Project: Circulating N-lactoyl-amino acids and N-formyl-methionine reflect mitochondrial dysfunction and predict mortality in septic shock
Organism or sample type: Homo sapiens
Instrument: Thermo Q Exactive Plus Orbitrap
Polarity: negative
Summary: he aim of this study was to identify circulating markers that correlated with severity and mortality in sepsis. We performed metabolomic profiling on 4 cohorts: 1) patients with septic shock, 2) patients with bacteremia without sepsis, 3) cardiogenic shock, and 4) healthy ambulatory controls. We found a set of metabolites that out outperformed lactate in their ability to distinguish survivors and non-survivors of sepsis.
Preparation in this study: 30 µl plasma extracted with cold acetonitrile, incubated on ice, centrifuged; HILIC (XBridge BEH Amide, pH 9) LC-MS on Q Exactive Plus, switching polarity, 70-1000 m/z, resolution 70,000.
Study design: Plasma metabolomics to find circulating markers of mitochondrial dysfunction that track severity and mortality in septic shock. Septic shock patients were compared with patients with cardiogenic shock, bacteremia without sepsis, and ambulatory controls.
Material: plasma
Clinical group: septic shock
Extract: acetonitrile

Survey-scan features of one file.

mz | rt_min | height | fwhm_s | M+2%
308.071 | 2.67 | 2.3e5 | 10 | -
344.157 | 2.67 | 2.2e5 | 17 | -
165.078 | 2.67 | 1.5e5 | 10 | -
352.104 | 2.67 | 1.4e5 | 15 | -
136.052 | 2.67 | 1.4e5 | 12 | -
171.066 | 2.67 | 1.4e5 | 16 | -
333.056 | 2.67 | 1.1e5 | 10 | -
79.957 | 2.67 | 1.0e5 | 16 | -
90.028 | 2.67 | 7.0e4 | 12 | -
105.019 | 2.67 | 6.3e4 | 12 | -
221.067 | 2.69 | 8.5e5 | 15 | -
143.108 | 2.69 | 8.1e5 | 31 | -
106.041 | 2.69 | 5.1e5 | 6 | -
165.092 | 2.69 | 3.8e5 | 29 | -
142.051 | 2.69 | 3.4e5 | 28 | -
96.009 | 2.69 | 3.2e5 | 28 | -
174.023 | 2.69 | 2.5e5 | 25 | -
213.017 | 2.69 | 2.3e5 | 11 | -
465.128 | 2.69 | 2.3e5 | 26 | -
209.068 | 2.69 | 1.7e5 | 9 | -
125.036 | 2.69 | 1.4e5 | 13 | -
167.035 | 2.69 | 1.4e5 | 19 | -
219.037 | 2.69 | 1.2e5 | 16 | -
258.044 | 2.69 | 1.2e5 | 11 | -
125.024 | 2.69 | 1.1e5 | 18 | -
215.015 | 2.69 | 9.7e4 | 16 | -
363.076 | 2.69 | 7.8e4 | 7 | -
641.222 | 2.69 | 7.3e4 | 10 | -
154.062 | 2.69 | 6.8e4 | 5 | -
233.105 | 2.69 | 6.7e4 | 13 | -
267.091 | 2.69 | 5.0e4 | 29 | -
161.046 | 2.71 | 6.6e5 | 48 | -
258.992 | 2.71 | 2.3e5 | 11 | -
257.078 | 2.71 | 2.1e5 | 15 | -
227.087 | 2.71 | 2.0e5 | 17 | -
167.066 | 2.71 | 1.8e5 | 20 | -
205.035 | 2.71 | 8.8e4 | 17 | -
234.081 | 2.71 | 8.6e4 | 9 | -
386.089 | 2.71 | 7.8e4 | 21 | -
190.994 | 2.71 | 6.7e4 | 23 | -
197.022 | 2.73 | 2.6e5 | 11 | -
145.026 | 2.73 | 1.0e5 | 17 | -
210.089 | 2.73 | 8.8e4 | 14 | -
203.043 | 2.73 | 8.5e4 | 9 | -
199.019 | 2.73 | 8.1e4 | 11 | -
74.025 | 2.73 | 6.3e4 | 9 | -
73.041 | 2.73 | 4.8e4 | 20 | -
133.051 | 2.75 | 7.6e5 | 25 | -
153.042 | 2.75 | 1.5e5 | 16 | -
295.052 | 2.75 | 8.1e4 | 10 | -
117.061 | 2.75 | 7.0e4 | 25 | -
293.055 | 2.77 | 2.6e5 | 11 | -
117.059 | 2.77 | 1.5e5 | 28 | -
199.038 | 2.77 | 1.4e5 | 14 | -
189.039 | 2.77 | 7.5e4 | 29 | -
201.035 | 2.77 | 4.7e4 | 10 | -
290.071 | 2.79 | 7.8e4 | 17 | -
131.071 | 2.82 | 6.4e5 | 28 | -
196.048 | 2.82 | 3.1e5 | 15 | -
229.002 | 2.82 | 3.1e5 | 31 | -
203.027 | 2.82 | 1.5e5 | 16 | -
130.011 | 2.82 | 8.0e4 | 21 | -
511.302 | 2.82 | 6.5e4 | 16 | -
320.074 | 2.82 | 5.2e4 | 9 | -
200.017 | 2.84 | 3.6e5 | 16 | -
197.007 | 2.84 | 2.2e5 | 16 | -
172.022 | 2.84 | 1.6e5 | 23 | -
223.082 | 2.84 | 5.9e4 | 11 | -
117.014 | 2.86 | 1.5e5 | 17 | -
157.051 | 2.86 | 1.3e5 | 16 | -
217.089 | 2.86 | 1.2e5 | 11 | -
117.099 | 2.86 | 8.7e4 | 5 | -
227.054 | 2.86 | 5.4e4 | 17 | -
200.033 | 2.86 | 4.6e4 | 18 | -
909.282 | 2.88 | 2.4e5 | 17 | -
169.012 | 2.88 | 1.8e5 | 23 | -
163.061 | 2.88 | 1.3e5 | 11 | -
217.051 | 2.88 | 1.0e5 | 31 | -
221.999 | 2.88 | 6.7e4 | 18 | -
466.131 | 2.88 | 6.1e4 | 22 | -
528.124 | 2.90 | 2.0e5 | 16 | -
117.052 | 2.90 | 1.7e5 | 17 | -
595.180 | 2.92 | 6.2e4 | 9 | -
262.039 | 2.92 | 6.1e4 | 15 | -
127.001 | 2.94 | 1.4e5 | 26 | -
86.970 | 2.94 | 9.7e4 | 21 | -
152.047 | 2.96 | 7.9e4 | 12 | -
214.022 | 2.96 | 5.2e4 | 12 | -
344.659 | 2.96 | 5.2e4 | 10 | -
91.040 | 2.96 | 4.8e4 | 11 | -
330.085 | 2.96 | 4.8e4 | 11 | -
284.089 | 2.98 | 8.7e5 | 14 | -
151.061 | 2.98 | 6.6e5 | 11 | -
199.059 | 2.98 | 6.4e4 | 20 | -
194.004 | 2.98 | 5.3e4 | 23 | -
149.047 | 3.00 | 4.1e5 | 14 | -
341.110 | 3.00 | 2.6e5 | 14 | -
281.089 | 3.00 | 9.0e4 | 12 | -
324.095 | 3.00 | 7.2e4 | 12 | -
220.563 | 3.00 | 5.5e4 | 11 | -
